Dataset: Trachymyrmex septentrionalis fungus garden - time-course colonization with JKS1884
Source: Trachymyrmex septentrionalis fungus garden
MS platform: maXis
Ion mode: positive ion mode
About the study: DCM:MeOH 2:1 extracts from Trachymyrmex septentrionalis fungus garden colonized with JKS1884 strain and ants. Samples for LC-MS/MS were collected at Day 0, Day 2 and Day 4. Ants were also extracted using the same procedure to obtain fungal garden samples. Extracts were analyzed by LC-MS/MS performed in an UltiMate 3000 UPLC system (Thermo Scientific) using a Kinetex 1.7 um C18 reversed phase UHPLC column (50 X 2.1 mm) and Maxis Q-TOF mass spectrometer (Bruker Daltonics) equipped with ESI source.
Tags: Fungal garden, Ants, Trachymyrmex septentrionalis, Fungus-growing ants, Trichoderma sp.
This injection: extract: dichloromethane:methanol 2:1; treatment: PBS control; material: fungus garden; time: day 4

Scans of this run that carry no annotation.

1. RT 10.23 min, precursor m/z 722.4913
439.201:10 495.264:58 496.267:19 551.326:60 552.331:20 553.333:4 607.390:43 608.393:17 663.452:21 664.455:10 685.434:100 686.438:5

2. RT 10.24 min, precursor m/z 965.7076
317.209:33 335.220:51 401.262:26 433.251:23 449.246:27 485.360:33 503.292:22 557.377:27 573.381:34 600.396:25 601.393:23 613.405:40 653.476:30 665.474:25 695.489:22 708.490:26 725.496:55 726.498:37 739.512:22 747.520:26 748.521:60 749.527:26 764.589:42 765.530:59 766.528:32 789.529:29 835.608:25 836.614:33 837.602:22 859.608:32 860.613:23 877.617:100 878.616:65 947.693:36 948.703:22 965.706:58

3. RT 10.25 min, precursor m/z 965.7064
253.068:22 317.207:32 335.218:52 401.264:21 449.249:24 471.344:28 485.359:25 489.278:23 541.382:23 557.380:24 573.377:34 600.397:27 613.408:49 614.411:28 627.418:28 641.434:25 653.478:46 669.471:34 684.494:23 707.489:26 724.521:36 725.494:59 726.499:26 747.520:32 748.521:58 749.522:34 764.589:25 765.528:70 766.531:44 835.606:27 836.608:31 859.602:34 877.617:100 878.622:56 947.696:31 965.704:87

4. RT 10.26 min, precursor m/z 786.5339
123.094:8 124.089:100 125.087:11 184.074:13 495.266:8 551.325:9 607.390:8 608.389:5 663.461:4

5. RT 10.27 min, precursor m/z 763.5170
97.079:7 98.075:15 101.074:100 102.079:6 102.130:62 164.014:6 184.071:6

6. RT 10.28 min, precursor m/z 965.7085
335.218:32 485.359:15 573.375:27 600.402:16 601.404:14 613.410:54 614.415:17 627.415:18 635.464:17 653.474:31 667.470:15 669.468:24 670.471:17 684.488:15 685.473:17 707.493:18 708.492:20 724.521:28 725.499:39 726.504:21 737.492:23 748.522:19 749.500:100 750.502:38 765.510:26 819.576:33 820.592:19 835.605:15 837.586:92 838.585:38 839.597:14 877.614:73 878.618:39 879.624:21 947.700:18 965.709:54

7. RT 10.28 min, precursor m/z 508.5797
256.301:4 284.331:2 285.331:1 338.379:2 356.387:12 357.391:3 506.559:2 508.579:100

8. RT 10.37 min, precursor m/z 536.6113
281.294:3 282.278:24 283.282:4 284.329:4 299.304:3 534.594:1 536.611:100

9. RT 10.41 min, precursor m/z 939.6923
333.203:27 335.218:23 377.257:23 391.283:32 501.357:19 541.381:34 559.389:19 561.382:25 629.473:27 641.464:21 645.475:20 661.467:20 662.474:19 683.484:25 702.503:22 725.494:35 741.505:21 742.532:28 763.548:22 764.552:21 781.558:31 792.579:23 795.579:21 805.566:36 806.578:38 807.601:100 808.610:35 809.596:23 811.585:23 813.589:30 851.616:42 852.611:34 853.628:50 854.627:25 893.649:32 939.695:37

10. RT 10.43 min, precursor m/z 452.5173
97.100:3 127.080:3 256.296:3 282.317:3 284.327:6 300.326:21 301.330:3 324.317:3 356.390:3 393.152:3 452.517:100

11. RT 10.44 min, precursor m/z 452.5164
125.103:2 131.082:2 149.137:2 181.017:3 238.266:3 282.317:4 284.328:4 300.328:18 301.330:5 333.166:2 356.374:2 449.420:2 452.517:100

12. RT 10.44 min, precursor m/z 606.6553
100.088:3 121.108:3 157.168:3 181.102:2 211.216:2 250.017:2 266.282:2 267.271:5 272.312:3 282.280:2 284.259:2 284.291:10 284.336:2 285.297:4 286.286:3 296.328:9 298.347:3 306.276:2 318.310:2 323.290:2 323.324:10 328.360:3 338.375:4 352.379:3 354.378:3 590.612:2 590.666:2 591.635:3 603.426:2 603.607:2 604.572:4 604.645:2 604.684:3 606.654:100

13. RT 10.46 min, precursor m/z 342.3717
156.174:4 254.284:29 255.295:7 256.294:5 272.292:18 282.326:5 311.333:5 340.394:100 342.370:5

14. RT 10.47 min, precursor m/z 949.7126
317.209:13 319.226:18 335.218:14 485.353:11 501.349:10 581.384:9 613.483:10 637.482:17 638.483:9 651.461:12 653.439:8 653.486:11 654.472:9 669.471:15 696.495:21 709.495:26 723.509:10 779.567:19 780.581:20 781.586:11 797.594:11 798.605:10 809.587:15 819.607:24 820.607:19 821.618:14 837.619:11 849.639:9 859.593:9 861.622:100 862.626:65 863.643:18 864.641:9 931.697:42 932.702:28 949.714:89

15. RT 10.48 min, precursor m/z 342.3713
254.284:33 255.290:4 272.292:18 282.318:5 340.391:100 342.372:6

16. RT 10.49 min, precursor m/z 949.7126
317.204:27 319.222:20 335.216:28 415.288:9 501.348:10 545.337:10 585.380:10 595.408:12 637.475:22 638.484:10 651.455:11 653.470:14 669.463:10 696.492:21 697.506:15 709.499:25 710.501:10 723.514:10 779.570:19 780.590:35 781.594:9 809.594:15 819.615:19 820.617:35 821.628:21 822.624:14 837.622:27 838.628:24 860.620:9 861.621:85 862.623:45 863.634:11 931.703:46 932.719:27 933.706:10 949.713:100

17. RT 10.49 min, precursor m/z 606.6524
235.129:2 241.030:3 256.264:2 267.237:3 267.272:6 268.273:3 282.318:4 284.243:2 284.291:10 284.332:5 285.300:3 296.330:11 310.332:2 323.327:4 324.332:4 326.376:3 340.391:5 341.380:2 352.396:8 356.394:2 565.029:2 583.036:2 590.617:3 590.671:6 591.670:2 604.638:3 604.673:3 606.655:100

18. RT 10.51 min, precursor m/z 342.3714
170.191:6 254.284:38 255.289:6 256.298:6 272.291:17 282.313:9 286.306:4 310.341:7 340.391:100

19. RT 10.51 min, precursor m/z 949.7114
319.223:37 335.217:25 431.270:16 557.393:12 584.405:17 637.479:27 653.469:14 669.488:23 696.498:28 697.506:15 709.505:17 710.511:13 723.514:23 724.507:12 737.551:13 765.558:16 766.556:13 779.573:20 781.597:16 819.590:19 820.617:62 821.615:55 822.617:22 825.618:16 837.606:27 837.640:24 838.624:14 860.619:16 861.626:54 862.628:25 863.622:15 881.759:16 931.709:37 932.709:15 947.691:31 949.711:100

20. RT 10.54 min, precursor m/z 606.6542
125.073:4 182.087:2 185.193:2 209.085:3 224.865:2 267.266:11 268.269:3 284.266:3 284.294:10 284.323:4 291.207:4 296.328:4 308.296:2 310.311:2 323.340:4 324.316:2 345.170:3 352.389:4 371.364:3 590.665:8 604.666:5 606.651:100

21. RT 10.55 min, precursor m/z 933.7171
151.155:6 261.214:7 269.173:7 333.198:10 335.222:6 337.162:7 473.365:7 483.340:7 487.356:7 504.255:7 523.347:6 525.363:7 529.407:8 577.508:7 651.438:7 652.466:8 653.475:14 667.487:8 682.522:15 735.565:7 736.550:6 759.607:7 766.616:18 779.580:13 793.575:7 805.596:100 806.599:48 807.649:8 847.638:14 848.649:17 849.643:9 888.675:10 915.703:16 916.711:21 918.746:7 933.722:26

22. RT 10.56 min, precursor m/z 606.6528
167.113:3 177.135:2 267.267:12 284.298:7 284.329:2 285.300:4 296.301:3 296.332:3 298.303:4 300.321:2 323.193:3 323.326:4 324.354:5 325.351:2 328.365:2 352.354:3 357.382:2 403.240:2 522.153:2 558.506:2 590.661:7 591.578:2 591.655:3 603.408:2 604.635:4 604.665:3 606.651:100

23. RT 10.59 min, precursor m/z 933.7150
149.131:8 173.135:9 226.954:10 253.064:11 259.202:10 305.174:8 309.148:9 315.200:17 333.202:16 334.180:11 475.309:18 487.374:10 525.365:11 527.371:9 528.364:8 557.377:9 571.397:8 599.401:11 602.530:14 623.499:11 653.475:12 682.513:21 693.497:18 759.610:9 766.614:8 805.597:100 806.601:68 807.609:17 808.610:11 821.625:9 887.669:9 915.698:15 916.713:16 917.687:8 917.728:13 933.720:33

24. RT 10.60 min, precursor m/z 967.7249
247.132:15 335.224:27 401.256:24 415.281:18 460.276:15 485.360:36 515.321:16 545.346:15 573.366:14 601.369:16 625.411:17 653.464:19 665.460:13 669.463:25 679.492:14 695.490:17 696.493:14 707.493:18 708.488:32 713.496:14 725.503:35 726.497:17 727.508:16 753.519:16 754.540:13 777.562:13 795.565:17 839.598:14 861.626:19 862.621:20 879.638:100 880.637:65 881.645:23 901.710:14 949.725:21 967.727:51

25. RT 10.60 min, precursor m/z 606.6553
95.080:2 123.120:2 151.145:3 163.114:2 190.046:3 229.192:2 267.255:2 270.316:3 282.280:3 282.312:2 284.294:13 284.326:5 284.709:2 296.329:10 300.296:4 300.322:2 323.333:5 324.352:2 326.378:5 327.393:4 337.184:2 338.385:2 339.380:2 340.405:3 352.387:10 353.399:4 357.383:2 370.402:3 603.423:2 604.452:2 604.617:5 604.664:3 606.652:100

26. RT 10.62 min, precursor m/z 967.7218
251.126:15 335.220:29 401.265:17 449.245:16 473.285:17 485.359:30 489.282:14 517.351:14 529.348:18 557.376:18 560.365:18 573.367:23 599.387:14 601.401:14 613.408:16 624.396:16 683.443:14 695.478:18 707.476:18 708.494:27 712.490:17 725.496:47 726.500:21 727.505:14 753.522:14 766.610:15 795.580:20 796.577:18 797.583:16 861.625:16 879.630:100 880.639:47 881.631:20 949.716:17 950.716:15 967.723:53

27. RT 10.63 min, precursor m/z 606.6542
113.136:3 137.055:3 138.138:2 169.128:2 212.098:2 226.019:2 240.166:2 244.196:2 250.262:2 267.270:9 268.272:5 282.314:3 284.296:10 285.302:3 291.123:2 296.327:11 297.337:3 300.285:3 323.328:7 324.368:3 338.376:3 340.388:4 352.393:7 355.338:2 356.357:2 357.399:2 370.358:2 381.397:2 519.371:2 520.585:2 547.269:2 588.634:3 590.655:5 591.654:2 604.632:6 606.656:100

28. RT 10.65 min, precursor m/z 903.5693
109.103:8 221.113:6 311.255:6 319.150:8 460.226:40 461.235:10 492.252:26 493.249:10 505.216:11 506.249:7 515.239:15 519.236:37 520.248:96 521.248:38 522.266:7 546.251:7 548.268:15 549.287:10 575.268:35 575.512:8 576.271:8 593.278:14 594.275:7 606.222:8 606.284:86 607.290:49 613.504:7 635.281:12 662.299:6 670.527:7 885.548:13 886.559:17 887.562:13 888.581:7 901.739:9 903.564:100

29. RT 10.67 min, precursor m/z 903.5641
165.165:10 247.139:6 333.211:9 460.222:18 461.227:15 492.257:30 493.252:10 505.220:12 515.244:12 516.250:12 519.236:37 520.248:98 521.246:35 533.251:7 548.281:14 575.270:28 575.500:6 576.271:7 576.508:7 593.285:10 606.286:100 607.289:30 608.277:10 611.460:8 621.505:9 635.283:13 703.351:10 779.590:7 821.628:17 825.542:7 885.553:10 886.564:13 887.542:9 901.691:7 901.741:12 903.570:76

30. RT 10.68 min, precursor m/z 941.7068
195.104:9 317.209:12 335.218:30 336.225:10 445.258:11 461.359:12 541.390:14 557.383:9 597.380:9 600.403:14 611.467:10 629.482:14 641.478:12 683.504:9 684.500:10 701.503:41 702.495:13 713.494:13 740.581:13 754.546:10 755.564:10 765.538:50 766.538:24 769.590:10 781.531:14 825.608:10 835.611:43 836.614:31 837.626:18 853.619:100 854.624:61 855.629:28 923.692:12 924.702:11 937.753:10 941.709:23

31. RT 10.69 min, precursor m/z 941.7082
247.131:10 317.208:16 335.215:39 377.265:10 461.357:23 462.369:9 541.377:21 600.401:10 629.474:23 656.503:9 683.483:16 684.498:19 685.522:9 701.493:37 702.501:15 713.498:23 715.503:9 724.528:9 735.513:10 740.591:19 741.587:10 753.533:13 754.518:9 765.528:80 766.537:35 825.619:9 835.608:68 836.607:31 837.622:9 853.619:100 854.618:76 855.627:20 905.678:13 923.690:24 924.690:12 941.710:23

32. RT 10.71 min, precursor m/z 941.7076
317.210:15 335.219:18 377.266:12 449.283:13 461.361:21 505.285:8 541.381:17 589.384:8 600.400:9 629.470:23 671.482:12 672.484:8 683.485:16 684.489:12 701.493:38 702.497:13 713.502:15 723.524:9 724.523:16 725.529:12 740.591:18 741.526:26 741.597:13 753.525:11 755.579:9 765.525:32 766.528:13 835.608:33 836.611:20 853.615:100 854.620:46 855.625:19 905.680:9 923.695:19 924.698:10 941.710:24

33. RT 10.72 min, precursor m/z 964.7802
121.105:16 259.205:16 277.218:19 313.274:16 317.209:16 335.219:36 515.340:16 525.351:32 557.344:16 597.375:18 653.466:15 655.485:32 667.451:26 669.467:18 685.462:59 686.466:18 697.456:20 707.483:24 709.497:17 710.518:15 725.497:89 726.504:33 727.509:31 728.519:15 749.509:15 766.604:21 791.545:40 792.550:19 819.581:22 837.589:46 838.588:26 839.599:53 861.629:41 879.635:100 880.639:32 949.700:18

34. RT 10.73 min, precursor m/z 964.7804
109.106:14 247.129:18 301.212:16 317.212:12 335.221:22 353.155:13 375.243:12 487.372:13 525.352:17 541.383:15 567.405:13 584.371:17 597.415:13 626.418:16 655.489:26 667.463:20 668.456:17 685.464:29 709.498:14 710.508:12 725.492:67 726.496:17 727.517:47 739.513:12 766.605:16 767.546:20 791.549:27 792.545:13 837.588:29 838.612:18 839.608:51 840.599:16 861.620:32 862.642:18 879.631:100 880.634:34

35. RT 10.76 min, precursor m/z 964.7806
317.209:22 335.219:47 473.361:25 487.370:29 525.356:25 559.399:24 561.341:19 575.390:22 615.424:25 639.420:22 655.499:30 667.463:26 685.462:25 709.496:29 710.511:24 725.491:38 726.505:21 727.507:49 739.519:22 749.534:23 750.536:43 751.548:26 766.600:37 767.546:51 768.544:29 781.588:25 791.545:26 819.617:20 837.578:25 838.618:27 839.608:33 861.616:41 862.637:21 879.633:100 880.632:74 949.704:29

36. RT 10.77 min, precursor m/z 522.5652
97.103:4 111.118:4 212.249:4 239.233:11 240.240:3 256.260:3 267.271:7 268.303:15 270.312:15 272.296:6 282.293:3 282.326:5 283.312:4 284.336:3 285.329:3 286.324:5 296.336:15 298.301:5 300.320:6 326.340:3 328.304:4 328.358:19 338.384:3 340.345:3 352.357:10 354.374:6 368.351:4 370.363:14 398.437:4 502.491:3 504.539:3 505.509:3 506.558:5 519.291:3 520.581:19 522.562:100

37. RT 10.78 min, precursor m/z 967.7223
335.214:35 433.249:24 473.357:38 475.304:25 543.408:23 575.404:24 587.393:27 602.413:31 615.423:35 639.424:26 655.495:41 669.464:23 669.497:24 686.507:37 697.484:31 709.470:100 709.536:26 710.475:39 725.482:27 727.510:56 728.512:34 739.520:30 741.525:23 749.527:26 750.544:48 751.537:26 767.548:56 768.541:30 837.615:47 838.627:58 839.605:90 840.611:43 861.614:25 879.629:93 880.640:46 967.726:93

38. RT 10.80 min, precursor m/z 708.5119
109.106:9 124.093:8 127.138:6 133.071:6 151.153:6 163.111:6 167.181:6 219.174:33 220.177:7 245.092:10 277.212:5 323.358:6 355.388:5 439.198:22 440.218:6 495.264:100 496.271:12 551.327:57 552.343:18 553.328:6 571.233:6 607.394:38 608.389:19 609.392:6 622.052:5 663.451:38 664.454:24 705.497:9

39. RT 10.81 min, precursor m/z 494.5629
100.107:3 173.159:4 186.225:5 196.171:3 199.003:3 226.899:3 243.270:3 256.292:4 282.315:8 284.334:8 300.298:8 300.323:15 301.320:4 326.810:4 370.392:4 492.551:8 494.564:100

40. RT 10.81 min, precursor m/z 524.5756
123.080:5 123.126:5 129.111:5 137.132:5 200.198:4 213.122:4 239.237:9 250.118:4 251.158:5 261.206:6 268.302:39 269.299:8 270.305:7 272.290:5 273.306:5 282.313:9 296.332:46 297.333:7 298.307:4 310.342:5 323.330:11 328.359:28 329.351:9 336.359:9 338.378:7 340.387:8 347.222:5 352.360:14 352.394:4 354.373:37 356.384:6 370.360:9 371.381:9 521.568:5 522.591:100 524.575:68
